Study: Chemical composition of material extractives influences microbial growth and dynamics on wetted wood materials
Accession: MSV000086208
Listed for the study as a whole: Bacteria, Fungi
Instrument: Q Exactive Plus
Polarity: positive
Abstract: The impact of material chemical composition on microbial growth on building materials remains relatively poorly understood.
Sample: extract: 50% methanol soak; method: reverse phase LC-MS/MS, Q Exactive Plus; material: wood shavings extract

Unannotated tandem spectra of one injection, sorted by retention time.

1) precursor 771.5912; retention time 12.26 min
Major:
360.2378, 149.0448, 328.2661, 361.2396
Minor:
286.2196, 167.0552, 75.0260, 304.2298, 150.0454

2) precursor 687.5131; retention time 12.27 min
Major:
75.0260, 117.0728, 286.2187, 226.1805
Minor:
93.0366, 304.2304, 328.2659, 256.2095, 89.0415

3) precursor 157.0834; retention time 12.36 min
Major:
157.0833
Minor:
102.0911, 115.9639, 75.0260

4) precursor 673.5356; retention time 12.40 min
Major:
75.0260, 117.0729, 286.2193
Minor:
304.2299, 328.2657, 93.0365, 89.0416, 76.0255

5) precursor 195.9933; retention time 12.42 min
Major:
113.9635, 72.9372
Minor:
127.9791, 113.9404, 89.0597

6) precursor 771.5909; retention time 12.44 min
Major:
360.2375, 149.0448, 328.2659, 361.2398
Minor:
286.2191, 75.0260, 167.0553, 150.0451, 304.2298

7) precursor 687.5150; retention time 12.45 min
Major:
75.0260, 117.0729, 286.2191
Minor:
328.2658, 226.1794, 93.0365, 304.2312, 223.0634, 73.0468, 256.2085, 89.0415, 76.0255

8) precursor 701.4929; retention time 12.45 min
Major:
75.0261, 117.0728, 196.1693
Minor:
149.0448, 286.2195, 93.0370, 638.3961, 282.7247, 226.1815, 161.0238, 438.9427, 183.0326, 169.8958

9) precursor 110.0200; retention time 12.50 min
Major:
87.0036, 72.9369, 77.9985, 68.9931, 70.0118

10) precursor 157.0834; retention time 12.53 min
Major:
157.0835
Minor:
102.0913, 121.8558, 110.1229, 65.0642

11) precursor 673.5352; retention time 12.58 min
Major:
75.0260, 117.0728, 286.2192
Minor:
328.2654, 304.2295, 93.0366, 89.0416, 76.0256

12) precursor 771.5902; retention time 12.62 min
Major:
360.2370, 149.0446, 328.2653, 361.2389
Minor:
286.2194, 167.0554, 75.0261, 150.0451, 304.2284

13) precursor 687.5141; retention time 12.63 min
Major:
75.0260, 117.0731, 286.2197
Minor:
328.2668, 93.0365, 226.1794, 304.2278, 149.0449, 89.0418, 76.0256

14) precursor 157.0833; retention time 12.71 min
Major:
157.0833
Minor:
102.0911, 115.9637, 51.9051, 53.9415

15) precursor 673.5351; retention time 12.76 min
Major:
75.0260, 117.0728, 286.2192
Minor:
328.2660, 304.2297, 93.0365, 89.0416, 76.0255

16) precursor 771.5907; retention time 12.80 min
Major:
360.2376, 149.0448, 361.2396, 328.2658
Minor:
286.2193, 167.0553, 75.0260, 150.0445, 163.0602, 304.2299

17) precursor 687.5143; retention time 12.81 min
Major:
75.0260, 117.0728, 286.2185
Minor:
226.1801, 328.2658, 304.2303, 93.0365, 256.2078, 183.1749

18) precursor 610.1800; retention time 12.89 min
Major:
73.0467, 355.0688, 221.0841, 285.0091, 281.0503, 149.0446, 268.9779, 299.0612, 239.0946, 356.0694, 311.2938
Minor:
222.0848, 344.9763, 400.9857, 91.0573, 286.0095, 167.0554, 282.0502, 221.1046, 326.9640, 285.0388, 267.0009

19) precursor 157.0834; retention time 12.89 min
Major:
157.0834
Minor:
102.0913, 153.9039

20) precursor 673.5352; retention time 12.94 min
Major:
75.0260, 117.0729, 286.2192
Minor:
328.2657, 304.2299, 93.0366, 89.0416, 76.0255, 287.2216

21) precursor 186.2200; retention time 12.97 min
Major:
167.0997, 69.0447, 168.1021, 143.0635, 186.2214, 75.0260, 145.0592
Minor:
169.0961, 57.0699, 144.0650, 169.0799, 171.0744, 70.0480, 71.0851, 111.9493, 85.8729, 110.8763

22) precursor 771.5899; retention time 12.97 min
Major:
360.2375, 149.0448, 328.2659, 361.2397
Minor:
286.2192, 167.0554, 75.0261, 163.0607, 150.0457

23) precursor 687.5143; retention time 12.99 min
Major:
75.0260, 117.0728, 286.2189
Minor:
328.2635, 226.1807, 93.0365, 304.2293, 89.0415, 360.2386, 76.0256

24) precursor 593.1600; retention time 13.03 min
Major:
73.0467, 285.0090, 221.0840, 268.9781, 355.0693, 281.0504, 149.0446, 299.0596
Minor:
239.0941, 91.0571, 89.0596, 286.0104, 356.0687, 269.9790, 266.9997, 344.9763, 74.0463, 299.0284

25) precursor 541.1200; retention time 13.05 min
Major:
541.1199, 283.0483, 301.0590, 284.0491, 285.0464, 149.0447, 151.0412, 303.0568, 302.0594, 282.0517, 419.0326, 281.0510, 150.0443, 346.9727, 348.9719, 300.0620, 299.0617, 347.9731
Minor:
223.0812, 417.0348, 286.0471, 420.0345

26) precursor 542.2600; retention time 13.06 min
Major:
284.0484, 283.0484, 285.0452, 151.0408, 149.0445, 301.0607, 286.0469, 302.0600, 303.0571, 73.0467, 150.0457, 282.0517, 222.0844
Minor:
74.0463, 223.0831, 331.9615, 225.0600, 167.0560, 75.0435, 345.0141, 225.0797, 153.0385

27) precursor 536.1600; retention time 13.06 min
Major:
281.0505, 149.0447, 299.0612, 73.0467, 221.0841, 344.9755
Minor:
223.0634, 282.0510, 326.9648, 341.0170, 167.0552, 225.0427, 415.0361, 300.0616, 359.0281, 147.0655, 239.0943

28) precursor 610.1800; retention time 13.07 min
Major:
73.0467, 221.0842, 355.0690, 285.0093, 281.0508, 149.0448, 268.9781, 299.0612, 239.0946, 356.0698
Minor:
266.9987, 400.9843, 222.0847, 91.0572, 344.9758, 286.0100, 225.0424, 282.0519, 167.0553, 326.9660, 269.9786, 418.9950

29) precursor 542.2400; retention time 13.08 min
Major:
284.0489, 283.0482, 285.0470, 149.0447, 151.0415, 302.0602, 150.0447, 303.0571, 73.0467, 282.0518, 75.0434, 301.0589, 286.0489, 304.0575, 348.9757
Minor:
224.0840, 74.0462, 281.0508, 152.0441, 300.0612, 263.1510, 299.0609

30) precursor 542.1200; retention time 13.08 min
Major:
542.1207, 284.0493, 283.0480, 285.0467, 302.0600, 301.0594, 151.0413, 149.0449, 303.0571
Minor:
282.0513, 420.0323, 286.0472, 348.9725, 150.0442, 304.0569, 300.0629, 419.0363, 223.0817, 281.0510, 347.9747, 224.0817, 349.9724

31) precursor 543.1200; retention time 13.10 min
Major:
543.1186
Minor:
285.0450, 283.0498, 284.0486, 303.0587, 286.0461, 421.0299, 151.0413, 302.0599, 301.0599, 149.0451, 304.0594, 278.8963, 430.7109

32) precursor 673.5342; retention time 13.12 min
Major:
75.0260, 117.0729, 286.2193
Minor:
304.2297, 328.2658, 93.0366, 89.0416

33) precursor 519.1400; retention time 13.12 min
Major:
281.0505, 149.0446, 299.0610, 73.0467, 344.9755, 221.0840
Minor:
282.0508, 167.0552, 326.9649, 223.0635, 225.0425, 341.0168, 300.0615, 283.0298, 239.0948, 91.0572, 163.0602, 150.0443, 265.0195, 359.0282, 209.0111

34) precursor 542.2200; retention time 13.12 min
Major:
285.0467, 284.0487, 283.0483, 149.0444, 302.0594, 151.0411, 301.0591, 303.0554, 282.0513, 286.0468, 420.0329, 348.9712, 150.0452, 347.9734, 418.0349, 419.0338, 300.0620, 304.0590
Minor:
287.0454, 299.0623, 329.9648, 75.0435

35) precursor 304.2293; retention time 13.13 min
Major:
286.2193, 304.2301, 75.0260, 242.2288
Minor:
287.2236, 166.1244, 188.8852, 172.8880

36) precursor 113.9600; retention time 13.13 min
Major:
73.0646, 76.0485, 69.0698, 79.0540, 80.0657

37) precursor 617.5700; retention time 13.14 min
Major:
358.0684, 359.0659, 100.1117, 360.0665, 361.0648, 287.0069, 602.9888, 289.0053, 190.9660, 196.0443, 149.1081, 176.8215

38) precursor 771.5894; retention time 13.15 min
Major:
360.2375, 149.0448, 328.2660, 361.2399
Minor:
286.2189, 167.0552, 75.0261, 163.0602, 150.0454, 329.2694

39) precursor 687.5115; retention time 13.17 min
Major:
75.0260, 117.0729, 286.2196
Minor:
328.2668, 226.1801, 93.0366, 304.2286, 149.0446, 360.2383

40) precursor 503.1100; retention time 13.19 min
Major:
281.0508, 149.0448, 299.0610, 73.0467, 221.0836, 344.9769, 282.0517
Minor:
167.0553, 326.9645, 300.0613, 341.0174, 281.0818, 362.2229, 84.9141, 272.2216, 91.0575, 191.0603, 158.8449

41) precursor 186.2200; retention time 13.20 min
Major:
167.1000, 69.0448, 168.1022, 75.0261, 143.0634, 186.2221, 145.0591
Minor:
103.9552, 169.0961, 169.0790, 144.0637, 130.9550, 126.9324, 136.8466, 151.0516, 136.8359, 89.0412, 95.0328

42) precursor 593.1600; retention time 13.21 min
Major:
73.0467, 285.0090, 221.0840, 268.9778, 355.0685, 281.0503, 149.0447, 299.0611, 91.0572
Minor:
239.0944, 286.0086, 356.0703, 344.9749, 266.9991, 74.0460, 282.0511, 269.9782, 222.0853, 299.0247, 75.0258, 225.0424

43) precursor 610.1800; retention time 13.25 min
Major:
73.0467, 221.0840, 355.0687, 285.0090, 149.0446, 281.0505, 268.9778, 299.0606, 239.0945, 356.0688
Minor:
400.9838, 266.9980, 222.0841, 344.9760, 91.0573, 286.0095, 225.0426, 282.0513, 167.0552, 326.9647, 269.9789, 418.9945

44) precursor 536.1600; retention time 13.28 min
Major:
281.0504, 149.0446, 299.0611, 73.0467, 221.0839, 344.9753, 223.0634, 282.0511
Minor:
341.0166, 167.0550, 326.9649, 300.0614, 359.0278, 415.0356, 225.0423, 239.0944, 163.0601, 150.0444, 283.0300, 91.0572

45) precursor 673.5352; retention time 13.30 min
Major:
75.0260, 117.0729, 286.2193
Minor:
304.2297, 328.2656, 93.0365, 89.0416, 287.2219, 76.0255

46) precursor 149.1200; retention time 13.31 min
Major:
73.0647, 59.0493
Minor:
121.0281, 105.0332, 74.0681, 67.9388

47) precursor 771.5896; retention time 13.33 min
Major:
360.2374, 149.0447, 328.2656, 361.2397
Minor:
286.2189, 167.0552, 75.0260, 304.2289, 151.0238, 163.0605, 150.0446

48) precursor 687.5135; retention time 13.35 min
Major:
75.0260, 117.0728, 286.2196
Minor:
304.2317, 226.1795, 256.2100, 89.0413, 93.0367, 328.2678, 437.3167, 616.8121, 458.3401, 266.9707, 87.8739, 198.1188, 224.1646, 201.8465, 135.0963, 76.0293, 94.9128

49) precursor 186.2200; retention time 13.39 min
Major:
167.0997, 186.2211, 69.0447, 168.1023, 143.0636, 75.0260, 169.0966, 145.0590
Minor:
57.0700, 103.9555, 171.0737, 117.9449, 141.0099, 169.0816, 144.0659, 95.0322, 85.1008

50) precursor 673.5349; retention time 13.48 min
Major:
75.0260, 117.0729, 286.2192
Minor:
328.2653, 304.2296, 93.0366, 89.0417, 76.0255

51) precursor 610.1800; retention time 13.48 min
Major:
73.0467, 221.0842, 355.0691, 285.0092, 149.0446, 281.0507, 268.9779, 299.0613, 239.0945, 356.0686, 91.0573
Minor:
344.9763, 222.0850, 400.9844, 266.9991, 225.0426, 167.0550, 286.0107, 282.0500, 75.0258, 269.0043

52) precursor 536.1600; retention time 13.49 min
Major:
281.0506, 149.0446, 299.0613, 73.0467, 221.0839, 282.0504, 223.0631
Minor:
344.9747, 341.0169, 326.9668, 167.0550, 359.0277, 415.0327, 283.0294, 300.0606, 345.9748

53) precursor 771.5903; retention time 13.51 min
Major:
360.2374, 149.0447, 328.2659, 361.2397
Minor:
286.2194, 167.0553, 75.0260, 151.0235, 304.2290, 150.0446

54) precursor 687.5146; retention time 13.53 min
Major:
75.0260, 117.0728, 286.2194
Minor:
226.1805, 183.1741, 93.0365, 328.2663, 304.2287, 342.2461, 89.0414

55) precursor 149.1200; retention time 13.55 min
Major:
73.0647, 59.0493
Minor:
121.0281, 74.0679, 123.1569, 70.9079, 109.8789, 70.9495, 68.9333

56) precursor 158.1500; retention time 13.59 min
Major:
158.1538, 102.0912
Minor:
79.8811, 71.0329

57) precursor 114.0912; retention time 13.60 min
Major:
114.0912, 73.0646

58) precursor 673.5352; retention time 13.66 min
Major:
75.0260, 117.0729, 286.2191
Minor:
328.2654, 304.2293, 93.0365, 89.0416, 76.0255

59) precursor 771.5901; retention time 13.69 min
Major:
360.2377, 149.0448, 328.2664, 361.2401
Minor:
286.2193, 167.0554, 75.0261, 163.0606, 304.2290, 151.0240, 150.0454

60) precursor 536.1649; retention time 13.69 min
Major:
281.0507, 149.0448, 299.0607, 73.0466, 221.0833, 344.9769
Minor:
223.0634, 282.0513, 300.0640, 167.0560, 341.0163, 415.0378, 326.9661, 75.0260, 359.0281, 383.7181, 401.7493, 227.0214, 227.0426, 225.0424, 222.0868

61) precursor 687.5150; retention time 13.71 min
Major:
75.0261, 117.0730, 286.2199, 226.1790
Minor:
328.2661, 93.0366, 183.1751, 304.2307, 300.1990, 89.0417

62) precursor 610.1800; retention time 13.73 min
Major:
221.0843, 355.0692, 73.0468, 285.0092, 281.0510, 149.0446, 268.9792, 239.0952, 299.0615
Minor:
344.9751, 400.9880, 356.0691, 222.0843, 91.0572, 465.3437, 184.0848, 174.9301, 132.8856

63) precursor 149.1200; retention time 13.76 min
Major:
73.0647, 59.0493
Minor:
121.0281, 105.0332, 74.0676, 95.0544, 71.0993, 57.9741
